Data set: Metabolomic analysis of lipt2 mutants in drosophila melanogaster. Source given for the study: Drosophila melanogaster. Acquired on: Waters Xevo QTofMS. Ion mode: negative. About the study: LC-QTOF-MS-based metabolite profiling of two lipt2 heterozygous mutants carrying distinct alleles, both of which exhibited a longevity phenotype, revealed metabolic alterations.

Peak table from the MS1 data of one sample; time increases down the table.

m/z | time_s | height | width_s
103.037 | 644 | 3.0e0 | 5
191.088 | 644 | 3.0e0 | 5
89.026 | 647 | 1.1e1 | 6
218.008 | 649 | 1.0e1 | 8
223.024 | 649 | 8.1e0 | 8
244.961 | 649 | 5.1e0 | 6
70.948 | 649 | 4.1e0 | 5
120.037 | 649 | 3.0e0 | 8
105.021 | 654 | 6.1e0 | 8
143.986 | 654 | 2.0e0 | 8
102.955 | 654 | 5.1e0 | 11
87.042 | 656 | 4.1e0 | 6
99.009 | 656 | 3.0e0 | 9
158.988 | 656 | 1.2e1 | 8
154.085 | 657 | 3.0e0 | 4
60.016 | 658 | 1.2e1 | 17
188.972 | 658 | 1.2e1 | 13
242.961 | 658 | 7.1e0 | 4
766.128 | 658 | 4.1e0 | 3
280.986 | 658 | 3.0e0 | 5
209.006 | 659 | 6.1e0 | 6
96.967 | 661 | 8.1e0 | 7
182.971 | 661 | 7.1e0 | 6
201.026 | 662 | 5.1e0 | 5
91.003 | 663 | 5.1e0 | 4
244.149 | 663 | 2.0e0 | 6
101.026 | 663 | 2.0e0 | 7
188.970 | 663 | 1.1e1 | 4
157.090 | 664 | 9.1e0 | 6
218.008 | 664 | 9.1e0 | 10
186.107 | 665 | 4.1e0 | 5
157.996 | 665 | 4.9e0 | 9
116.973 | 667 | 4.1e0 | 6
155.072 | 668 | 5.4e0 | 4
128.959 | 668 | 1.3e1 | 18
129.008 | 668 | 5.1e0 | 8
129.973 | 670 | 5.1e0 | 8
384.289 | 671 | 1.0e1 | 8
383.289 | 672 | 1.5e1 | 7
158.989 | 672 | 1.0e1 | 4
